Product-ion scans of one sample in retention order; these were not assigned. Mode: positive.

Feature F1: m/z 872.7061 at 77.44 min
strong (>30%): 183.9394
medium (5-30%): 575.6317 687.7999 813.0510 855.0519 855.8425
weak (<5%): 492.5418 599.6154 601.5765 608.2868 811.0651 845.0345 849.2504 851.2621

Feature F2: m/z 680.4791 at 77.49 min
strong (>30%): 624.4310 662.4921 663.4933
medium (5-30%): 523.1595 602.2584 606.6308 608.2712 612.2560 620.4073 623.4100 644.7191 645.6583 659.0097 671.9568

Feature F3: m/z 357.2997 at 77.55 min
strong (>30%): 245.1048 297.0042 339.2780 340.2305 357.2949
medium (5-30%): 113.1427 115.0560 133.0939 227.0361 257.3029 268.9669 298.0732 299.1689 315.1685

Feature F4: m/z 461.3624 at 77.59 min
strong (>30%): 289.2426 403.2426 443.3999 444.3300
medium (5-30%): 141.1699 155.1477 221.1906 303.2486 345.2420 401.3783 415.2862 418.1202 452.3179 453.2750

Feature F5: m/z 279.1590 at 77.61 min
strong (>30%): 205.0812 233.1876 261.2333 262.1044
medium (5-30%): 149.0488 151.1389 166.9969 207.1863 210.1859 220.9842 237.1359 242.9718 244.1199 251.2243

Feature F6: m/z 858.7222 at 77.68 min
strong (>30%): 184.0023
medium (5-30%): 184.9619 186.0452 841.3115
weak (<5%): 717.7969 815.4415 840.2637

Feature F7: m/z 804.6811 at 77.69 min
strong (>30%): 183.9928
weak (<5%): 185.0356 591.4706 745.6058 776.2128 787.8870 795.5214

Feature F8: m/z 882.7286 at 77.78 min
strong (>30%): 184.0362
medium (5-30%): 616.6042 822.7644 823.7249 864.9100
weak (<5%): 508.5244 592.5320 599.6390 600.6286 614.5835 625.7009 626.6257 839.2521 863.6520

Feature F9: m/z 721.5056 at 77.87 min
strong (>30%): 184.0738 703.4340
medium (5-30%): 185.0429 537.3558 660.7191 661.5609 704.4587
weak (<5%): 580.4864 595.5110 664.5435 665.6024 677.6393 685.4579 712.5135

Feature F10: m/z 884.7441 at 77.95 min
strong (>30%): 183.9887
medium (5-30%): 866.8962 867.7927
weak (<5%): 185.0923 508.4890 592.5571 824.3629 825.5869 840.9249 848.9950 866.2554

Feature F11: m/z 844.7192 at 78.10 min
strong (>30%): 183.9918
medium (5-30%): 784.6466 826.4840
weak (<5%): 185.0741 462.9631 464.4709 490.4945 767.6835 785.6217 787.0034 817.1649 820.1040 835.3396 836.3296

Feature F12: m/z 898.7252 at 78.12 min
strong (>30%): 184.0344 880.5978 881.6952
medium (5-30%): 492.3480 599.6584 601.5304 603.6331 839.5673 862.4261 869.3936
weak (<5%): 643.6133 786.8606 836.8660 882.8459

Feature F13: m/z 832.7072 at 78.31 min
strong (>30%): 183.9736
medium (5-30%): 185.0517 186.0580
weak (<5%): 281.1157 594.3948 773.4677 802.1979 814.8275 815.7682

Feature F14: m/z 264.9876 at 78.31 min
strong (>30%): 222.9764 223.9780 264.9869
medium (5-30%): 221.9924 224.9787
weak (<5%): 247.9720

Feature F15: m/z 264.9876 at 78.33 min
strong (>30%): 247.1920
medium (5-30%): 123.0400 125.1367 149.0767 177.0944 201.1454 205.0922 206.1954 207.1073 219.1282 236.1526 237.2131 246.2370 248.1297

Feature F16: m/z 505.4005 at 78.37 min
strong (>30%): 487.3936 488.3309
medium (5-30%): 249.2422 393.4358 417.2769 445.2758 446.4535 447.3288 461.4115 463.3328 469.2003 470.3004 489.2431 496.9337

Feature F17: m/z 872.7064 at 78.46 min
strong (>30%): 183.9753
medium (5-30%): 575.6591 687.7572 813.7754 854.5970 855.5688
weak (<5%): 184.9778 186.1365 599.6691 615.6029 697.9797 759.6443 812.4568 819.4459

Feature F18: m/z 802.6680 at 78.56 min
strong (>30%): 184.0023
weak (<5%): 661.6605 759.6545 784.7594 785.7010

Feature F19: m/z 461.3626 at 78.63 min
strong (>30%): 141.0082 289.2799 303.2048 401.2147 403.2274 443.3243 444.1722
medium (5-30%): 99.1086 155.1050 307.1405 405.2452 419.3982 425.2628 452.0787

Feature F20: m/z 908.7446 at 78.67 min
strong (>30%): 184.0163 849.7628
medium (5-30%): 607.6658 625.6094 626.6136 635.7444 723.6251 725.6470 848.6617 850.7565 872.4863 890.5238 891.2858 892.0552

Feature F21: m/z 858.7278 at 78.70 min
strong (>30%): 183.9596
medium (5-30%): 184.9307
weak (<5%): 186.0060 841.1648

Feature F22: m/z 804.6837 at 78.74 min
strong (>30%): 183.9949
weak (<5%): 184.9621 186.1074 566.6510 591.5104 786.6866

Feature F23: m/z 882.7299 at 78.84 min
strong (>30%): 184.0000
medium (5-30%): 599.5464 616.4572 822.8284 823.7717 864.7720
weak (<5%): 506.4121 600.6048 626.7308 642.5090

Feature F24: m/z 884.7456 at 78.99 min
strong (>30%): 183.9808
medium (5-30%): 824.5885
weak (<5%): 185.0070 504.4881 628.3082 701.7625 825.7991 866.7590 867.6395

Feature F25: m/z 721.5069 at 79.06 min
strong (>30%): 183.9965
medium (5-30%): 184.9773 437.4344 661.4061 703.0292
weak (<5%): 465.2488 538.9486 595.5370 660.5887 662.8431 677.9563 703.7885 704.5988 712.4878

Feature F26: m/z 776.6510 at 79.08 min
strong (>30%): 183.9743
medium (5-30%): 742.0029 758.5122 759.7191
weak (<5%): 185.1358 392.3405 545.6291 591.4379 617.6213 622.5558 662.8665 667.2562 688.5950 717.8474

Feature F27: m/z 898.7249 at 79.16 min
strong (>30%): 184.0130 881.7698
medium (5-30%): 492.4742 504.4515 599.6762 601.5706 603.5774 713.8391 757.8752 838.5146 839.7566 862.8821 879.8918 881.1444

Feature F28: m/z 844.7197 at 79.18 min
strong (>30%): 183.9798
medium (5-30%): 184.9024 264.1740 504.4016 580.4911 659.7009 784.5297 785.7124 826.8129 827.4788
weak (<5%): 520.5594 817.6222 819.1599 835.6266

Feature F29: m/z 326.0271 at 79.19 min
strong (>30%): 224.9787 266.0055 266.9891
medium (5-30%): 223.9781
weak (<5%): 222.9937

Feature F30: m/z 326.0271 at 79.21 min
strong (>30%): 266.0081 266.9651
medium (5-30%): 265.0224 308.3149
weak (<5%): 183.2164 307.2638 309.1542

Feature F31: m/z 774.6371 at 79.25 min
strong (>30%): 184.0087
medium (5-30%): 731.6771
weak (<5%): 184.9215 756.5818

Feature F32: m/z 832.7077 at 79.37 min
strong (>30%): 184.0243
medium (5-30%): 185.0449 186.1613 355.1100 814.6899 815.6666
weak (<5%): 773.7094 788.8933

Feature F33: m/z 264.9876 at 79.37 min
strong (>30%): 222.9765 223.9781 264.9870
medium (5-30%): 221.9926 224.9787
weak (<5%): 247.9719

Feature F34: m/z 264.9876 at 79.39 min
strong (>30%): 247.2231
medium (5-30%): 127.1317 167.1885 181.0565 193.0970 205.0849 206.0522 207.0878 209.1282 219.0923 221.1483 229.1428 246.2029 248.1523

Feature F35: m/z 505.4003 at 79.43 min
strong (>30%): 487.3803 488.3523
medium (5-30%): 235.2007 445.0228 446.2832 447.1608 459.3474 461.3621 463.2791 463.9856 469.0652 470.5460 496.7184
weak (<5%): 387.2572

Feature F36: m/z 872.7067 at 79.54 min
strong (>30%): 183.9548
medium (5-30%): 573.7146 599.6075 601.6602 687.7791 812.3690 854.8480 855.7997 862.9436
weak (<5%): 185.0339 490.3877 492.4060 766.8245 813.8228

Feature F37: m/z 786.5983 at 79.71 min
strong (>30%): 184.0034
medium (5-30%): 726.4194 768.6923 769.5830
weak (<5%): 392.3764 522.5475 727.4796 766.8917

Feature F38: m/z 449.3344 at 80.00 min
strong (>30%): 431.3732
medium (5-30%): 141.1019 290.2183 291.2127 389.2663 390.2979 390.9691 392.2310 403.4760 405.3822 408.1436 413.4803 417.2820 432.3675

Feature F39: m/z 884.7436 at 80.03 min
strong (>30%): 183.9595
medium (5-30%): 866.5046 867.5389
weak (<5%): 184.9384 478.5598 504.5005 602.3517 701.7565 824.8195 825.7535

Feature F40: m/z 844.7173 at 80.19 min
strong (>30%): 184.0009
medium (5-30%): 464.3692 659.6001 785.4226 827.0189
weak (<5%): 505.3642 661.5896 674.6653 720.7468

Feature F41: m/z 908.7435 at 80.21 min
strong (>30%): 849.7347
medium (5-30%): 184.0262 431.1666 607.7281 625.5431 626.4849 725.7555 848.7551 850.7383 890.8152
weak (<5%): 429.1398 599.5332 889.8403 891.6368

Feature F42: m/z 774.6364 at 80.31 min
strong (>30%): 183.9659
medium (5-30%): 731.5179 756.6846
weak (<5%): 714.5739

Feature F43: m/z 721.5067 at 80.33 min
strong (>30%): 183.9987
medium (5-30%): 185.0116 295.2108 465.4783 521.2761 661.3544 663.8022 677.5996 679.6267 702.8348 703.5779 704.5203
weak (<5%): 580.3063 595.4647

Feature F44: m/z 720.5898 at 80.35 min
strong (>30%): 184.0264
medium (5-30%): 660.2067 701.9629 702.7789 703.6569
weak (<5%): 184.9780 579.4952 594.1991 658.5284 662.6349 685.5332

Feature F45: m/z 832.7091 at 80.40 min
strong (>30%): 183.9915
medium (5-30%): 185.0298 185.9565 773.3273 814.5585

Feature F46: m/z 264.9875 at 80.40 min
strong (>30%): 222.9764 223.9780 264.9869
medium (5-30%): 221.9925 224.9787
weak (<5%): 247.9716

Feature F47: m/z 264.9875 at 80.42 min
strong (>30%): 247.1365
medium (5-30%): 95.0931 149.0694 173.1454 180.9150 193.1510 205.0891 209.2426 219.2616 221.2149 223.2032 237.2998 246.1437 248.0064

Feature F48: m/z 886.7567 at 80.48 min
strong (>30%): 184.0140
medium (5-30%): 184.9929 186.0172 745.9436 767.2190 826.3177 828.5186 829.4867 867.8811 868.9243 869.9193
weak (<5%): 509.5303 618.5825 700.0956

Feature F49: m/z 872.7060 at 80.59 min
strong (>30%): 184.0500
medium (5-30%): 184.9652 575.5815 687.6013 854.6333 855.6218
weak (<5%): 490.5862 504.5513 577.7622 589.6296 663.0009 812.5911 814.4795 856.6947

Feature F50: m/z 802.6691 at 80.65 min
strong (>30%): 183.9782
medium (5-30%): 784.6471
weak (<5%): 743.4740 759.6127 785.6951

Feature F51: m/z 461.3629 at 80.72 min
strong (>30%): 289.1122 303.2378 401.0825 443.3885 444.3423
medium (5-30%): 141.1614 155.1075 307.2375 321.2596 371.1656 402.1797 403.1776 419.3316 452.1930

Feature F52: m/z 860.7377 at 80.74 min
strong (>30%): 183.9962
medium (5-30%): 185.0079 186.0153 801.7017 842.7262 843.6267
weak (<5%): 474.3055 537.4314 775.6685 800.6111 815.3662 825.5831 828.2566 844.5067

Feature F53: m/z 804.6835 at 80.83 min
strong (>30%): 183.9581
medium (5-30%): 786.3832 787.5465
weak (<5%): 184.9329 186.0097 591.3522 769.2549

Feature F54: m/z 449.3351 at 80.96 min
strong (>30%): 389.1933 391.0927 431.4147
medium (5-30%): 142.1472 289.2569 290.1608 291.2379 309.2865 317.3911 337.4049 390.2057 405.9109 432.3728 440.9846

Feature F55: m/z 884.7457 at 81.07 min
strong (>30%): 183.9780
weak (<5%): 184.8910 504.3146 824.7455 866.1649 866.9146 867.7177

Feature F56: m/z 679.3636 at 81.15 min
strong (>30%): 623.4590 661.5987 662.4904
medium (5-30%): 359.2945 398.7068 441.3900 607.1723 618.5537 619.1715 620.8443 634.0280 660.8919 670.5522 674.8406

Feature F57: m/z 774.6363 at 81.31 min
strong (>30%): 184.0114
medium (5-30%): 731.5062
weak (<5%): 757.6488

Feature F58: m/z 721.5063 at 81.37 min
strong (>30%): 183.9855
medium (5-30%): 185.0035 580.4650 594.4115 595.3822 661.4858 677.1228 702.5530 703.6157 704.4487 712.7360
weak (<5%): 468.5331 545.4684 660.7906

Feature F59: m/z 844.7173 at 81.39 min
strong (>30%): 184.0354
medium (5-30%): 659.7736 785.7366 799.6823 826.7999 827.7184
weak (<5%): 185.1160 308.0935 490.7998 589.4675 759.5077 784.3539 809.7963 814.9618

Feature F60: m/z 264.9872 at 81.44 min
strong (>30%): 222.9764 223.9780 264.9868
medium (5-30%): 221.9925 224.9787
weak (<5%): 247.9717

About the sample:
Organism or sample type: Homo sapiens
MS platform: LTQ Orbitrap Velos
Run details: material: cultured lung cells, lipid extract; time: 36 h; extract: MPLEx chloroform/methanol, organic phase (lipids); strain: Calu-3; treatment: mock infection; method: lipidomics LC-MS/MS, positive mode, C18 column, LTQ Orbitrap Velos
Data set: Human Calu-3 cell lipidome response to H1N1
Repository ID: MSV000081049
